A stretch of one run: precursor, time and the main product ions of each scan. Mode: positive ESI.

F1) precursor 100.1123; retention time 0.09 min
major, > 25 %	55.0549 100.1086 83.0833
minor, ≤ 25 %	53.0401

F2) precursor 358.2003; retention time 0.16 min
major, > 25 %	341.0934 256.9637
minor, ≤ 25 %	358.2025 229.0396 313.1419 265.0641 88.1129 152.0639 91.0528 167.0843 149.0255 317.0170

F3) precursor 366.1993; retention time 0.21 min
major, > 25 %	279.0814 88.1094
minor, ≤ 25 %	223.0994 282.1715 201.0379 324.1805 181.0541 349.2816 283.1629 331.2359 279.1710 349.1750 139.0090 265.1170 306.1447 84.0790

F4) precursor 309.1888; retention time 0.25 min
major, > 25 %	267.1367 127.0804 225.0859 226.1488 84.0778 267.1682 226.1076 267.0983
minor, ≤ 25 %	166.0537 166.0912 292.2468 154.0906 226.1826 143.1529 112.0483 248.9918 202.9481 85.0366 208.0574 182.0827 249.0475 237.1543

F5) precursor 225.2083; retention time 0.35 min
major, > 25 %	102.1284
minor, ≤ 25 %	104.9926 225.2092 88.1136 207.0452 151.0541 82.9469 183.1105 112.8945 165.0651 207.1043 60.0837 165.0138 150.0431 124.0745 166.0856 151.0284 155.0851 141.0682 183.0710 179.1123 152.1428

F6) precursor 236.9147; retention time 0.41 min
major, > 25 %	138.9378 136.9395 236.9126
minor, ≤ 25 %	176.8751 220.1125 160.0663

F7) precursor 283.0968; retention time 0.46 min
major, > 25 %	283.0976 241.0985 163.0241
minor, ≤ 25 %	211.0884 267.0002 119.0493 135.0822 114.9626 88.1138 102.9693 136.0840 227.0831 225.0583 266.1547 265.1900 238.1520 162.9902 225.0965 266.1473 213.1347 107.0850 156.1364

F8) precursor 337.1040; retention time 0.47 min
major, > 25 %	337.1026
minor, ≤ 25 %	238.1201 279.0920 255.1035 194.0941 156.1441 195.0821 254.0913 268.0101 255.1599 236.1458 279.0430 277.1601 269.1407 84.0822 131.0781 220.1791 207.0345 201.0489 147.0454 320.1674 319.2085

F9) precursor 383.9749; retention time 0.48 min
major, > 25 %	383.9738
minor, ≤ 25 %	293.9780 367.2647 337.9730 339.9790 346.0162 286.1072 253.9742 175.1363 302.0793 295.9875 339.1160 303.2272 59.0528 285.1181 349.2121 349.2346 297.1894 281.1276 265.9421 255.1306 156.1371

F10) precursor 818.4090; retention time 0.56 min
major, > 25 %	415.2108 432.2369 387.1795 818.4086
minor, ≤ 25 %	404.2060 119.0855 281.1376 135.0797 267.1230

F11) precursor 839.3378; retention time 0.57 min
major, > 25 %	453.1661 425.1354
minor, ≤ 25 %	839.3376

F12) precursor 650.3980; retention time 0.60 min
major, > 25 %	650.4040 219.1742 415.2107
minor, ≤ 25 %	432.2379 437.1911 119.0865 453.1660 454.1714 236.1618 236.1350 387.1797 438.1821 397.2002 439.1905 135.0802 295.1232 235.1918 203.1390

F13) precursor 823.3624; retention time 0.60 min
major, > 25 %	437.1932 823.3611
minor, ≤ 25 %	409.1608 453.1664

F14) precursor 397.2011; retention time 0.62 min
major, > 25 %	397.1963 119.0866
minor, ≤ 25 %	133.0641 176.1319 171.1167 199.1138 263.1237 163.1228 277.1054 135.0783 314.2193 133.0985

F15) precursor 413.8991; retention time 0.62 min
major, > 25 %	100.1124 88.1103 263.1192 397.2392 88.0838 251.0089
minor, ≤ 25 %	397.2941

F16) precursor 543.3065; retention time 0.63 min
major, > 25 %	543.3074 129.1025
minor, ≤ 25 %	129.1385 437.1940 328.2051 526.3771 84.0800 327.2077 119.0889 454.1673 499.1481 133.0926 415.2179 89.0628

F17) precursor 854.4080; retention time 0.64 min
major, > 25 %	438.1956 439.1991 854.4029 437.1910 440.2019
minor, ≤ 25 %	837.4048

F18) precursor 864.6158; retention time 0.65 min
major, > 25 %	415.2113 416.2170 432.2390 417.2183 864.6229 433.2413 454.1721
minor, ≤ 25 %	434.2416 448.2418 450.2396 119.0849 449.2283 449.2696 453.1729 433.2198 120.0905 432.2039 298.1334 431.2056 847.5784 297.1282 450.2790

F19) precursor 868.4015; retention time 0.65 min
major, > 25 %	453.1653 454.1698

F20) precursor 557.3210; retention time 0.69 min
major, > 25 %	143.1181 557.3240 143.1547
minor, ≤ 25 %	497.2020 363.1243 229.0558 437.1979 84.0820 453.1649 497.2400 372.2299

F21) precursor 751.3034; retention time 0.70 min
major, > 25 %	437.1927
minor, ≤ 25 %	751.3077 337.1034

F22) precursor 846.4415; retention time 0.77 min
major, > 25 %	415.2107
minor, ≤ 25 %	432.2373 846.4382 281.1395 119.0867 135.0817 397.2017 295.1183

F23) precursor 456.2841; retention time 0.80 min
major, > 25 %	456.2852 88.1135 439.3346 421.3296
minor, ≤ 25 %	403.3201 385.3083 375.3282 327.1992 59.0635 88.0770 279.2332 287.2353 89.0616 393.3321 261.2089 245.2023 245.2190 119.0894 439.2353 243.2073

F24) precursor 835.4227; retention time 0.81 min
major, > 25 %	421.2196 835.4223
minor, ≤ 25 %	437.1942 420.2209 287.1464

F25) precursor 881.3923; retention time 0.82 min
major, > 25 %	467.1816
minor, ≤ 25 %	881.3843 453.1642 437.1888 465.2244

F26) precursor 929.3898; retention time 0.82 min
major, > 25 %	515.1921 515.3159 929.3919 514.3140
minor, ≤ 25 %	867.3558 437.1940 869.3718 514.1824 513.1792 473.1450 415.2132 453.1592 416.2143 100.1127

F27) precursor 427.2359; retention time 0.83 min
major, > 25 %	427.2360
minor, ≤ 25 %	59.0637 410.3200 363.3229 373.3069 391.3216 284.1834 367.2397 100.1106 224.1708 409.3364 89.0566 344.9946 344.1929 340.2139 69.0766 197.1316 178.1200 283.1774

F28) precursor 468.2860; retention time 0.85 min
major, > 25 %	468.2900 451.1643
minor, ≤ 25 %	100.1134 184.0726 395.0989 283.1755 451.3599 433.3368 331.1347 387.3334 433.1495 387.1953 239.1538 415.3197 451.3441 89.0638 377.0886 317.0928 83.0871 397.3078 133.0888 125.0001

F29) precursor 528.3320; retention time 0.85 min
major, > 25 %	528.3328
minor, ≤ 25 %	429.2240 493.3832 468.1330 415.2111 100.1142 511.3960 119.0851 472.1326 327.1987 483.2502 468.1786 133.1003 295.1451 334.0548 281.1362 475.3686 132.1392 260.0097 394.0745 135.0804 457.3625

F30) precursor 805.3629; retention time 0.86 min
major, > 25 %	437.1935 805.3692
minor, ≤ 25 %	391.1845 421.2152

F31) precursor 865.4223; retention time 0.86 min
major, > 25 %	451.2078 437.1945 453.1681
minor, ≤ 25 %	451.1503 496.2990 434.1851 433.1744 415.2140 451.3011 450.2001

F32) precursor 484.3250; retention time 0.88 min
major, > 25 %	88.1136 100.1131 431.3537
minor, ≤ 25 %	449.3599 467.3710 413.3398 251.1269 403.3571 133.0659 385.2019 88.0765 83.0873 389.3403 397.2118

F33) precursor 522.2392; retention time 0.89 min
major, > 25 %	449.1486 393.0841
minor, ≤ 25 %	522.2354 505.2157 337.0250 260.9915 437.1955 466.1760

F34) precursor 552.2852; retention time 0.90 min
major, > 25 %	451.1650 552.2831
minor, ≤ 25 %	395.1007 496.2206 331.1299 387.1929 433.1530 535.3950 377.0916 517.3837 499.3805

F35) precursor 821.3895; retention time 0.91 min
major, > 25 %	407.1828 437.1927 821.3856
minor, ≤ 25 %	453.1685 479.2407

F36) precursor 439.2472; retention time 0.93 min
major, > 25 %	119.0866 439.2475 261.1121 133.0645
minor, ≤ 25 %	403.3170 421.3303 305.1715 111.0477 229.1210 385.3022 121.1066 223.1770 211.1070 319.0013 83.0508 263.1273 239.1436 422.3616 387.3061 385.3198 214.9596 368.2853

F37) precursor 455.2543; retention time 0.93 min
major, > 25 %	455.2537
minor, ≤ 25 %	59.0635 395.2305 438.2355 119.0865 438.2920 420.3123 395.1590 438.3540 420.3516 437.3184 438.2033 438.3304

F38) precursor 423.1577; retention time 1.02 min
major, > 25 %	423.1584
minor, ≤ 25 %	405.3203 387.3192 349.0974 340.2192 302.9257 406.1640 214.9844 85.0324 328.0488 111.0919 101.1077 346.0197 123.0781

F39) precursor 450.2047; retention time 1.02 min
major, > 25 %	433.1707 450.1993 119.0866
minor, ≤ 25 %	394.0881 321.0199 245.0012 433.3235 397.3050 195.1194 433.2130 432.3501 135.0803 223.0635 316.0976 432.2430 397.3201 377.1003 367.1844 147.1260

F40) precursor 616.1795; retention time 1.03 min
major, > 25 %	616.1732
minor, ≤ 25 %	557.1620 599.4352 459.2792 556.2678 465.1767 543.1457 133.0856 177.1123 415.2654 497.1721 317.1801

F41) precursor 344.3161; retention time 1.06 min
major, > 25 %	327.0785
minor, ≤ 25 %	344.3161 327.0079 250.9977 98.9851 174.9897 295.2275 326.2484 215.0240 251.0496 152.0612 327.2079 228.0867 153.0722 233.0359 161.0926 309.2800 149.1312 157.1015 327.2545 309.2424 309.2168

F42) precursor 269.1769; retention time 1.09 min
major, > 25 %	98.9844 100.9900 269.1760 213.1144
minor, ≤ 25 %	157.0522 156.0498 155.0474 212.1119 109.0997 80.9746 209.1165 99.9888 251.2089 233.2215 82.9806 209.0920 127.1055 121.1060 163.1506 252.1772 155.0546 137.1290

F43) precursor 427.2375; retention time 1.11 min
major, > 25 %	427.2353
minor, ≤ 25 %	59.0631 88.1134 119.0878 89.1207 133.0616 325.1063 262.9793 367.1414 136.9339 261.1115 103.1364 263.0984 251.1361 100.1110 410.2119 101.1210 344.9955 242.1450

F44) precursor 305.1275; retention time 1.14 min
major, > 25 %	305.1283
minor, ≤ 25 %	133.0675 263.1526 113.0570 135.0799 288.1689 96.9570 136.0841 222.1565 245.1110 221.0985 88.1105 114.0639 287.2388 191.1125

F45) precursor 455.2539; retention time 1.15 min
major, > 25 %	455.2526 59.0632
minor, ≤ 25 %	395.2348 438.3641 419.3556 395.1628 335.1492

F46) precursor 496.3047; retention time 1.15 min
major, > 25 %	100.1127 397.2003 263.1263
minor, ≤ 25 %	184.0730 478.3175 185.0772 83.0872 119.0850 186.0789 230.2515 104.1081 283.1749 455.1452 443.3407 479.3555 125.0001 415.3560 313.2706 207.1024

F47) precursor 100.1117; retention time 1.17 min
major, > 25 %	55.0572 100.1146 83.0877
minor, ≤ 25 %	53.0426 58.0674

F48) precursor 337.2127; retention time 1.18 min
major, > 25 %	337.2126 59.0637
minor, ≤ 25 %	133.0645 254.1487 279.0945 187.1149 254.1662 84.0830 277.2075 216.9472 212.1094 191.1571 183.1159 169.1030 295.1779 295.2185 159.1110 157.0980 273.1202 238.1489 119.0849 319.2650

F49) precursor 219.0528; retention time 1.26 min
major, > 25 %	98.9761 159.0351
minor, ≤ 25 %	158.9952 219.0511 203.1449 54.9897 71.9570

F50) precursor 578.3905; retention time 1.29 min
major, > 25 %	520.3403
minor, ≤ 25 %	578.3935 184.0732 502.3296 104.1075

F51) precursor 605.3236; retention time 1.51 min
major, > 25 %	547.3570 605.3173
minor, ≤ 25 %	546.3538 184.0723 59.0629 529.3521

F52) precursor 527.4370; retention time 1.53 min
major, > 25 %	527.4399
minor, ≤ 25 %	510.3219 59.0627 510.3393 496.3418 510.2995 497.3373 184.0732 386.2791 484.2475 312.1227 104.1104 519.3201 518.3192 502.3246 499.2026 456.3498 494.3188 492.3063 203.0133 299.1104 59.0691

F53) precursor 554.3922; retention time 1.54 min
major, > 25 %	496.3391
minor, ≤ 25 %	184.0734 554.3932 478.3284 104.1077

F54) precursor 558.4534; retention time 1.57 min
major, > 25 %	558.4459
minor, ≤ 25 %	373.2336 523.4264 372.2298 541.4203 133.0857 541.4478 500.3577 371.2286 134.0879 505.4162 177.1104 89.0594 178.1151 329.2028 221.1373 371.2622 281.2477 528.3002 179.1132 527.3091 347.2850

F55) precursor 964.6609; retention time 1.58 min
major, > 25 %	518.3217
minor, ≤ 25 %	964.6528 496.3377 459.2466

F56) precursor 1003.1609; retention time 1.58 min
major, > 25 %	1003.1567
minor, ≤ 25 %	991.6668 992.6699 496.3393 518.3223 497.3425 478.3278 519.3179 999.9863 511.3544 999.9305 755.4874 510.3565

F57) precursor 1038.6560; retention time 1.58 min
major, > 25 %	518.3199 1038.6572 1013.6482
minor, ≤ 25 %	519.3251 568.3452 459.2443 520.3318 542.3201 496.3469 554.3768 1010.6347 762.9864 543.3236 1014.6660 536.2892 535.3239 498.3308

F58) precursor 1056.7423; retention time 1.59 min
major, > 25 %	518.3210 1056.7421
minor, ≤ 25 %	459.2486 1014.6559 1013.6559

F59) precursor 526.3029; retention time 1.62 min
major, > 25 %	526.3002
minor, ≤ 25 %	483.2527 518.3234 184.0761 104.1094 459.2421 509.3892 341.1786 327.2061 203.0055 466.1515 185.0767 186.0780 475.2246 465.2310 509.4159 475.1908 491.4016 262.0828 385.2809 177.1153 313.2910

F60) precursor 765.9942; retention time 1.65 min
major, > 25 %	518.3196 765.9836
minor, ≤ 25 %	459.2457 519.3228 104.1086

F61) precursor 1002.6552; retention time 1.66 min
major, > 25 %	1002.6528
minor, ≤ 25 %	518.3210 991.6667 496.3415 534.2962 544.3325 497.3428 522.3596 498.3381 523.3563 992.6838 779.4897 519.3270 104.1075 558.2625 459.2412 520.3283 839.3384 999.4227 522.3412 545.3386

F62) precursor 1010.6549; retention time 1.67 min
major, > 25 %	518.3198 544.3362
minor, ≤ 25 %	522.3489 485.2670 496.3415 519.3259 545.3447 811.4942 534.2936 520.3289 459.2571 776.4905 546.3405 496.3232 104.1055 542.3275

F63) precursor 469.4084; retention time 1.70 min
major, > 25 %	284.1786 283.1749 452.3670 133.0857 433.3665
minor, ≤ 25 %	89.0605 415.3565 177.1119 134.0885 178.1138 451.3717 90.0643 239.1474 195.1232 397.3419 240.1535 405.3756

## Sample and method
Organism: Homo sapiens
Treatment: rest
Clinical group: healthy control
Method: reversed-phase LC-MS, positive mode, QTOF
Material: plasma
Title: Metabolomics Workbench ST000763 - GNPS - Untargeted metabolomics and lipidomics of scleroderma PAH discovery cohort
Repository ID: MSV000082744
